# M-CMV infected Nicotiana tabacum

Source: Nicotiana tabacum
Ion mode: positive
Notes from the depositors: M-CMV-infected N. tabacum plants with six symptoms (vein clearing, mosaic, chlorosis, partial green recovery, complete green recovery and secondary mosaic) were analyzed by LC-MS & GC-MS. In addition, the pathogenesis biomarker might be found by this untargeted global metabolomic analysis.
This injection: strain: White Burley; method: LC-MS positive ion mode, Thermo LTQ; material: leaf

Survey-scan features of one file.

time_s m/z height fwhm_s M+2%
1 154.8 5.6e5 2 -
1 136.9 3.0e5 2 -
1 151.0 1.8e5 2 -
1 182.9 1.5e5 2 -
32 219.9 4.2e5 5 -
32 180.8 3.1e5 5 -
32 166.8 1.5e6 4 -
32 234.8 3.7e5 5 -
32 133.0 2.7e5 5 -
33 122.9 7.4e6 5 14
33 150.8 3.7e6 5 20
33 136.8 1.8e6 5 -
33 218.8 1.3e6 5 -
33 104.9 7.6e5 5 15
33 146.2 4.2e5 5 -
33 220.9 3.7e5 5 13
33 178.9 3.0e5 4 -
33 234.1 2.4e5 4 -
33 138.8 1.5e6 4 3
33 164.8 8.7e5 5 -
33 166.1 5.7e5 4 -
33 232.8 3.5e5 5 -
33 119.0 3.4e5 5 -
33 121.0 2.6e5 4 -
33 148.9 1.6e5 5 -
33 246.9 1.5e5 4 -
34 184.8 2.0e5 4 -
34 194.9 1.9e5 5 -
34 89.1 7.6e5 5 -
34 138.0 4.6e5 5 -
34 180.1 1.5e5 4 -
34 156.8 1.4e5 5 -
34 147.1 1.6e5 5 -
36 321.0 1.7e5 2 -
36 112.0 1.5e5 4 -
37 460.8 2.3e5 2 -
37 84.9 1.8e5 4 -
37 796.5 1.3e5 2 -
37 794.5 1.2e5 2 -
38 168.8 1.4e6 2 -
38 206.9 1.2e6 2 -
38 290.9 1.1e6 2 -
38 542.7 7.7e5 2 -
38 374.8 6.6e5 2 -
38 458.8 4.6e5 2 -
38 544.7 3.5e5 2 -
38 626.7 2.8e5 1 -
38 710.5 2.3e5 2 -
38 376.9 2.1e5 2 -
38 628.7 2.0e5 2 -
38 712.6 1.5e5 1 -
38 208.9 3.8e5 3 -
38 171.0 7.0e5 1 -
38 252.9 5.8e5 2 -
38 379.0 2.5e5 1 -
39 105.0 1.0e6 3 -
39 175.1 3.8e5 1 -
39 185.0 2.3e5 1 -
39 156.1 1.7e5 1 -
39 264.4 1.7e5 3 -
39 193.9 1.4e5 1 -
39 304.2 1.4e5 2 -
39 133.0 6.5e6 1 -
39 134.1 1.5e6 2 -
39 278.9 1.1e6 1 2
39 106.1 9.2e5 1 -
39 225.1 8.9e5 1 2
39 184.2 2.3e5 2 -
39 147.0 3.0e7 2 1
39 292.9 3.1e6 1 3
39 90.0 2.3e6 1 -
39 577.9 1.3e5 2 -
40 104.0 1.7e7 3 -
40 120.0 1.4e6 2 3
40 249.9 6.1e5 1 5
40 292.3 2.6e5 2 -
40 290.9 2.4e5 2 -
41 306.9 1.4e5 2 -
41 357.1 2.5e5 2 -
41 205.1 1.2e6 3 -
41 170.0 4.6e5 2 4
41 204.2 2.2e5 3 -
41 286.1 1.9e5 2 -
41 202.0 1.6e5 2 -
41 350.0 1.6e5 2 6
41 188.0 1.2e5 2 -
42 163.0 7.3e5 3 -
42 169.1 3.7e5 2 -
42 325.1 2.6e5 2 10
42 145.0 2.3e5 2 -
42 194.9 1.4e5 3 -
42 198.0 1.7e6 3 3
42 309.2 2.0e5 2 -
43 118.0 5.3e5 2 -
43 137.0 3.8e5 3 -
43 138.1 2.5e5 2 -
44 154.0 2.4e5 2 -
44 191.1 2.1e5 2 -
44 374.3 2.0e5 2 -
44 93.0 1.4e5 4 3
45 116.0 2.0e6 2 -
45 231.0 1.3e5 2 7
45 434.1 5.3e5 2 5
45 86.0 3.9e5 1 -
45 416.9 1.2e5 2 6
46 193.1 7.1e5 3 -
46 272.0 3.8e5 2 -
46 98.0 2.9e5 2 -
46 226.1 4.8e5 3 -
46 272.2 3.5e5 2 -
47 286.1 5.6e5 3 4
47 118.1 2.1e5 2 -
48 131.0 6.6e5 2 -
48 224.8 1.4e5 4 -
48 210.1 2.4e6 3 2
48 242.0 5.3e5 9 -
49 175.1 7.0e5 2 -
50 360.1 9.2e5 2 3
50 255.1 9.0e5 2 2
50 335.2 1.9e5 2 -
50 168.1 1.6e5 3 -
50 144.1 3.9e5 2 -
51 150.1 3.7e5 2 -
52 172.1 1.3e5 2 -
52 102.0 5.8e5 2 -
52 84.0 5.1e5 2 -
52 330.2 4.7e5 2 4
53 152.0 2.9e6 2 1
53 135.0 5.2e5 2 -
54 322.0 1.7e5 4 10
54 161.1 1.5e5 2 -
55 136.0 7.6e6 2 -
55 330.2 4.1e5 2 3
57 146.1 4.3e5 3 -
58 118.0 5.3e6 2 1
58 244.1 3.5e5 2 -
58 235.0 1.5e5 2 -
59 130.1 3.5e5 2 -
60 256.1 1.1e6 2 3
63 132.1 6.6e5 2 -
63 168.0 3.8e5 2 -
65 170.0 5.1e6 2 1
65 338.9 2.5e5 2 -
66 149.1 1.8e6 2 -
66 240.2 1.8e5 2 -
67 415.0 1.3e5 2 7
67 153.0 2.5e7 2 5
68 304.9 5.6e5 2 25
68 304.1 1.8e5 2 -
68 150.0 6.8e5 2 -
68 411.3 1.7e5 2 5
68 206.3 1.5e5 2 -
69 179.1 2.0e5 2 -
70 163.1 5.9e7 2 1
70 324.7 1.7e6 2 2
70 323.7 2.2e5 3 -
70 360.9 1.4e5 2 -
73 193.0 7.1e5 6 -
73 438.0 2.1e5 7 -
73 93.0 6.0e5 5 -
73 354.9 1.4e5 4 -
74 324.9 1.2e5 2 -
76 144.2 2.1e5 2 -
76 224.8 1.4e5 5 -
76 210.0 6.0e6 6 2
76 401.6 7.3e5 6 -
76 515.4 6.8e5 2 8
77 222.1 4.2e5 2 22
77 202.2 6.4e5 2 -
78 124.0 3.6e5 2 -
79 179.1 6.6e5 2 -
79 161.1 4.1e6 1 -
79 332.3 3.3e5 2 7
80 146.9 4.3e5 3 -
80 130.0 4.0e5 2 -
80 289.9 1.4e5 2 17
80 515.4 3.2e5 1 8
80 259.0 1.3e5 2 -
80 214.2 1.3e5 1 -
82 371.0 5.7e5 2 5
82 138.0 7.1e6 2 -
82 186.1 5.5e6 2 2
82 367.0 5.3e5 1 -
82 270.1 1.6e5 1 -
82 323.0 1.5e5 2 -
82 182.1 4.2e6 1 1
82 363.0 2.9e5 1 6
83 245.0 1.0e6 2 5
83 488.8 7.3e5 2 -
83 262.1 1.3e5 2 -
85 256.1 2.0e5 2 6
85 136.0 2.4e5 2 -
85 192.0 1.3e5 3 -
85 261.2 1.2e5 4 -
87 205.0 3.8e5 2 -
87 218.2 2.5e5 2 -
88 176.1 1.4e5 2 -
89 132.0 6.7e6 2 1
89 263.0 2.4e5 2 -
89 268.2 1.7e5 1 -
